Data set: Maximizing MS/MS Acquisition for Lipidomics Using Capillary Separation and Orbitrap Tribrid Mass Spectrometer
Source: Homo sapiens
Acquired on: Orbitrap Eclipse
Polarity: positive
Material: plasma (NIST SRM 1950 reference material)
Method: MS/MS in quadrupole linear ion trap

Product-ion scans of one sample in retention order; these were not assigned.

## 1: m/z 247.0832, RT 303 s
228.9910|4 224.0580|100 218.8280|5 204.0150|6 174.9870|4 167.8580|4 149.0630|7 100.0721|37 54.9100|6

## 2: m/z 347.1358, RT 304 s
329.0521|6 327.0860|4 302.8070|4 291.0011|8 278.8970|4 264.8580|5 247.1330|12 246.1210|15 224.0730|100 223.0380|5 221.9691|6 220.8521|7 206.1840|5 205.8410|6 163.1440|5 146.0850|4 142.9391|9 142.1170|8 124.0720|10 102.0490|17 100.1030|11 91.0450|8 80.9690|27

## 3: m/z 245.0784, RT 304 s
227.0720|5 222.0641|69 204.0040|100 202.1020|6 144.9910|6 126.0031|4 99.9680|4 84.9110|5 84.1210|10 54.9440|5

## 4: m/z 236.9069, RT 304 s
226.9540|15 220.0130|48 219.1400|22 212.0301|13 209.0221|31 201.2020|16 195.1910|18 191.0690|23 180.9811|23 179.0790|32 162.9660|14 161.1890|20 158.8731|19 155.0711|13 149.1890|23 142.9270|15 136.9500|15 131.1070|30 124.9591|33 123.0030|19 120.9480|24 111.0030|16 109.0950|32 107.1430|42 105.0190|15 96.9200|12 96.0150|13 94.9840|23 92.9980|24 91.0100|100 88.9971|22 81.0590|21 69.0411|24 67.0330|24 59.0471|49 54.9760|20

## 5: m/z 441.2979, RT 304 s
352.3921|12 351.9630|22 341.2701|10 202.1511|5 184.0511|11 140.0990|14 123.0950|6 102.0810|29 99.1340|100

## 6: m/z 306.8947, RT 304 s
289.0230|20 261.3120|4 249.1191|5 246.8170|6 243.0871|5 238.9821|15 219.0430|6 200.9240|9 187.1060|6 183.0430|5 170.8440|100 166.0530|12 164.8891|5 123.1360|7 120.9740|7 115.0880|4 110.9970|5 109.0680|4 101.9050|4 99.0270|17 81.0250|6 72.0941|7 58.9230|11

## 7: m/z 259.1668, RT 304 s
241.2050|18 231.0580|48 230.0690|12 218.1051|10 216.8370|13 214.9850|98 213.1641|45 212.7770|10 202.9171|20 200.9361|15 189.0470|22 186.0660|9 185.0680|14 182.9110|32 168.9810|14 166.8860|45 158.9590|100 157.0220|30 149.0520|11 147.0210|15 140.9740|11 136.9270|9 131.9720|9 130.9251|9 128.9690|58 111.0281|33 105.0121|19 101.0040|31 98.9831|15 85.9550|26 83.9890|13 83.0590|9 81.1111|17 57.9720|18 56.9900|12 54.9450|17

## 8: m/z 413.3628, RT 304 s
385.1020|11 370.8871|9 363.7490|41 363.4420|11 353.4271|10 353.0540|16 313.3590|51 312.7330|20 309.9791|8 301.0650|100 296.9920|11 285.3350|15 258.0650|10 253.2700|8 250.2330|8 242.8790|8 238.8570|18 203.1230|13 201.9640|12 189.0660|21 183.8900|14 172.0970|11 165.8890|11 147.0700|9 140.1540|8 128.9331|37 123.1520|46 115.1111|13 110.9940|24 102.1221|27 84.9880|9 83.9431|16 81.0681|8 70.9141|38 57.9870|19 56.9430|47

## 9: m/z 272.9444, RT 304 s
255.1350|52 245.1630|26 244.8190|49 231.9241|14 231.0381|19 222.9100|31 214.9500|12 213.9690|10 213.2320|12 208.9620|12 203.1511|17 196.9550|13 187.1571|23 177.1441|10 175.0411|26 173.0911|12 164.9530|37 160.9690|13 158.9850|9 157.0000|10 145.1410|19 142.9120|100 128.9580|10 121.1021|11 113.0601|13 109.0711|23 106.9861|16 102.0310|10 98.9511|13 90.9191|59 90.0671|9 87.9660|12 80.9210|17 69.0930|15 56.9210|27 55.0150|16

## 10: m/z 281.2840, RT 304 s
267.1370|80 266.7630|33 265.1201|15 263.2321|8 231.0770|7 228.8150|11 225.0210|15 221.0131|13 220.1841|9 218.8790|8 212.7761|9 211.1070|9 183.0721|10 165.0431|8 160.9241|8 150.9520|42 149.9831|20 148.9861|15 144.9030|15 137.0871|10 135.0311|9 123.1101|21 111.0600|9 107.0481|10 95.1311|22 93.0660|14 91.0350|100 89.0280|8 85.0150|10 83.0450|11 80.9940|16 73.0440|32 71.0400|19 69.0030|12 56.9791|15 55.0160|8

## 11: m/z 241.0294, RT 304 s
233.9180|15 224.0961|8 215.9971|73 213.9760|13 202.1250|8 200.1430|5 175.9420|44 164.0180|18 159.9360|47 158.9200|4 157.9281|100 145.0591|4 126.0510|43 123.1380|14 102.1301|16 99.0021|6 88.0250|9 85.0591|6 84.0800|6 82.9370|5 80.8901|15 57.9910|15 56.9820|14 54.9040|5

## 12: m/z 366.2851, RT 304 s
348.9411|17 348.3290|13 347.1370|11 337.9400|35 324.3270|17 321.9541|25 312.1580|10 287.8070|8 284.2691|14 276.9830|11 246.8370|11 230.1500|16 225.1880|11 224.8820|37 215.9061|12 215.1520|10 204.0130|12 195.0500|8 183.0530|11 165.1510|19 163.9260|22 157.0960|38 141.8130|12 135.0271|19 128.9580|20 125.1320|14 123.1401|33 118.0321|9 115.0801|35 102.0600|10 101.0940|100 99.0581|15 87.9940|33 81.0730|10 58.8900|64 56.9431|95
